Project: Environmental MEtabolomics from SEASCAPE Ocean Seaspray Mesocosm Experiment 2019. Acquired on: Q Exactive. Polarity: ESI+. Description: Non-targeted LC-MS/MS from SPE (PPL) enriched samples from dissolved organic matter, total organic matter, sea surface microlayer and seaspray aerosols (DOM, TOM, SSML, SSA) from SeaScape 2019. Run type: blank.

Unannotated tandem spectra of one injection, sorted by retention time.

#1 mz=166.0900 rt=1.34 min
103.0531 4
120.0804 100
138.0535 6
142.9668 7

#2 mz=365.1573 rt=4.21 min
65.0940 4
83.0275 4
95.9159 4
126.8277 5
144.9565 6
233.0691 10
251.0793 7
277.0930 13
321.1214 11
347.1659 15
365.1551 100

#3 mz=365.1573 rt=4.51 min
68.0431 1
68.0465 1
72.9178 1
85.0119 1
87.1002 1
130.0552 1
151.9503 2
152.0176 1
162.1060 2
187.9091 1
207.0536 8
233.0699 15
233.9791 2
251.0804 8
254.8761 2
256.8651 2
259.0839 2
277.0957 19
278.1758 2
321.1218 12
325.1439 1
363.2250 1
365.1565 100

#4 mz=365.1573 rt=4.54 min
207.0525 5
222.2157 3
233.0683 12
243.9368 4
244.1922 3
249.2322 3
251.0781 8
258.8549 3
259.0838 3
277.0943 11
289.7789 3
321.1201 7
347.1663 4
365.1552 100

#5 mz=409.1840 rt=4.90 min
50.0494 2
116.9824 2
124.9478 2
124.9554 2
135.9065 1
144.8894 1
151.1190 2
207.0539 4
233.0684 11
251.0794 8
259.0851 5
277.0955 10
303.1099 4
321.1224 7
365.1491 9
391.1934 2
394.1808 2
409.1819 100

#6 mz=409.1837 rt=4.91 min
52.9831 2
128.9964 2
133.0844 2
166.8819 1
172.8303 2
207.0526 3
223.0851 1
233.0694 12
251.0802 11
259.0844 3
268.0328 2
277.0963 14
321.1224 8
365.1477 10
391.1931 3
409.1821 100

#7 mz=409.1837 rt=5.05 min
140.1780 2
141.9228 2
156.8420 2
207.0542 5
225.2042 3
228.7357 2
233.0695 12
251.0804 7
265.0947 2
277.0952 11
303.1110 4
321.1224 5
365.1487 9
371.2100 3
409.1824 100

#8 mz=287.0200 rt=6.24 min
108.0441 36
132.0138 3
156.0112 100
158.0067 14
177.0672 3

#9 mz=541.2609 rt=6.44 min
72.0946 1
82.0007 1
163.0280 1
173.2260 1
179.2137 1
180.0348 1
206.0594 1
207.0538 6
233.0696 13
251.0793 10
258.3003 1
259.0849 2
277.0953 20
303.1103 4
308.1774 1
321.1211 7
347.1356 5
363.6778 1
365.1488 5
409.1727 3
453.2007 4
497.2278 6
503.2963 3
530.3067 1
541.2605 100

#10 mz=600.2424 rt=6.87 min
106.1322 5
174.0874 5
204.0080 8
205.0163 10
222.0183 37
248.0341 52
249.0418 20
263.0578 27
292.0606 38
293.0677 21
307.0831 27
319.0831 8
336.0865 100
337.0941 35
351.1094 30
363.1068 9
380.1123 33
381.1201 64
407.1360 13
424.1390 86
425.1468 25
439.1606 11
469.1735 89
482.1849 5
495.1852 11
512.1941 21
513.2006 25
557.2255 55

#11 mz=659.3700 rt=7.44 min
59.0706 1
66.9161 1
82.0759 1
89.0820 1
149.9867 1
153.0404 1
218.0204 1
231.1824 1
270.2736 1
416.1639 1
493.7563 1
659.3717 100

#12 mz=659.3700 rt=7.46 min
57.0101 1
76.9113 1
113.0110 1
128.1586 1
174.2186 1
228.0181 1
253.8493 1
263.0139 1
289.9062 1
294.7414 1
362.0073 1
448.7220 1
500.7990 1
504.8293 1
505.6163 1
536.6103 1
659.3722 100

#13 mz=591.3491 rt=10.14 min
63.9750 5
107.1218 5
116.9983 5
129.9842 6
132.0517 6
134.8936 5
150.0151 6
152.8467 5
163.2088 5
187.8313 5
233.1331 26
278.1898 100
359.2036 6
482.8937 5
524.9887 5

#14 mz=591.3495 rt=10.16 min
67.0716 6
72.1060 6
75.0763 5
88.0187 5
97.0096 6
117.9852 6
143.0328 6
156.1396 9
158.2001 9
231.8598 7
233.1322 28
235.2282 6
261.8471 6
267.8925 6
278.1901 100
388.4698 6
452.8175 7

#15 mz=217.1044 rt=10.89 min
75.9980 2
189.0886 3
217.1045 100

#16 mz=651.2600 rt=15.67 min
336.1202 68
337.1236 100
338.1262 71

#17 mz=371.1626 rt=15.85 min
51.9560 5
61.9192 5
82.0721 5
87.8798 5
88.0455 5
97.8698 6
104.1085 5
128.0665 5
250.2972 6
255.0846 5
255.2984 7
280.8130 13
366.1586 8
371.1621 100

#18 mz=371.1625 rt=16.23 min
69.0041 3
76.8783 3
81.0065 3
96.8562 3
111.0118 3
118.9978 3
124.0002 3
140.9447 3
268.2625 18
371.1627 100

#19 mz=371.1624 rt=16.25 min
77.9422 3
79.8754 3
89.0590 3
97.1064 3
110.0105 3
113.9779 3
159.0542 3
170.0528 3
175.8003 3
204.2322 4
252.1004 3
252.2950 3
268.2636 13
280.8118 5
371.1629 100

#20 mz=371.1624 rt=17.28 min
51.0558 2
54.9101 2
63.9742 2
74.9340 1
89.0588 2
115.1111 1
132.0062 1
155.0740 1
182.1889 4
184.2038 4
193.0482 2
216.1862 2
233.8581 2
240.2682 16
248.7410 2
301.2505 2
321.6511 2
346.7289 2
349.8972 2
371.1622 100

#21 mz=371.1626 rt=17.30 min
54.0803 2
60.9939 1
94.9890 2
163.1903 1
182.1895 6
184.2053 4
240.2684 15
371.1628 100

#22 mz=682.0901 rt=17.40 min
140.8936 3
249.7671 3
336.9504 10
338.9286 11
352.9806 83
354.9603 8
356.9393 6
359.0254 5
370.9927 14
372.0511 3
373.0466 8
374.0479 7
394.9377 3
410.9683 27
412.9450 5
414.9279 3
423.3363 3
426.9995 100
428.9778 20
442.9597 6
445.0107 45
468.0261 8
501.0153 12
509.1045 3

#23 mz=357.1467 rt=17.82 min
54.8953 4
59.0217 4
60.0531 4
69.0835 6
76.0043 4
78.0749 5
110.9250 4
129.1501 4
152.8531 4
206.9733 4
277.7042 4
299.6823 7
357.1474 100

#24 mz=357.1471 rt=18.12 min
52.9577 5
55.0261 4
58.0566 5
63.9397 5
88.9596 4
122.1102 5
235.1387 4
240.7872 5
270.8679 5
285.8625 5
290.2053 16
357.1469 100

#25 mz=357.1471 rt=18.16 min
91.0570 5
91.9615 5
94.9367 4
105.0055 4
134.8345 4
184.0073 4
196.7784 5
249.7296 4
290.2053 14
293.1545 5
307.9707 4
320.7808 4
334.1596 5
344.2347 4
357.1468 100

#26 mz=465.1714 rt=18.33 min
145.0161 11
218.0596 20
219.0676 12
231.0674 19
232.0756 38
233.0841 19
245.0833 23
246.0907 56
287.9594 38
296.9981 16
299.0238 16
301.0021 14
302.1540 23
311.0262 34
314.9731 15
315.0183 11
325.0394 45
326.0484 17
328.9868 22
339.0561 14
343.0034 11
353.0705 20
354.0801 33
367.0866 100
368.0943 17
381.1044 17
442.1576 23
460.1661 53

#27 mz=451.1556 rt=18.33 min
59.9381 7
103.9687 10
116.9719 7
143.0024 11
191.0359 34
203.0366 7
205.0517 30
207.0314 29
219.0681 7
221.0473 12
222.0534 8
232.0752 29
233.0833 45
245.0832 14
246.0908 100
247.0991 27
260.1071 32
285.0076 8
286.9890 19
287.1305 18
288.1385 19
301.0036 7
313.0403 14
348.1838 12
367.0865 14
423.1341 12
428.1399 13
446.1500 33

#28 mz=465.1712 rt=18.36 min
218.0586 16
219.0656 17
231.0668 13
232.0756 31
245.0820 18
246.0909 52
247.0968 11
287.1270 12
287.9591 37
296.9974 12
299.0216 12
302.1512 14
311.0250 22
313.0385 12
314.9707 9
315.0185 10
325.0407 35
326.0467 13
327.0532 10
328.9840 19
342.9993 11
353.0668 12
354.0795 24
367.0874 100
368.0917 10
381.1004 10
442.1537 11
460.1677 40

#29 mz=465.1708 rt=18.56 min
218.0585 30
219.0666 20
231.0662 16
232.0749 32
233.0814 12
245.0817 19
246.0904 42
247.0985 11
287.1270 12
287.9585 26
299.0259 10
301.9746 13
302.1518 11
311.0269 32
315.0174 15
325.0406 47
326.0473 16
328.9840 19
339.0545 13
343.0022 11
353.0681 11
354.0772 19
362.1979 11
367.0869 100
368.0932 22
381.1014 21
442.1535 18
460.1654 41

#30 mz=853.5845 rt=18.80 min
51.0581 6
61.9052 6
70.0647 7
103.9408 7
266.7529 6
323.3596 6
382.0719 6
413.3000 7
441.5266 6
442.1237 7
510.8872 7
527.7533 7
536.6085 6
689.9694 6
758.0186 6
804.8566 7
853.5868 100
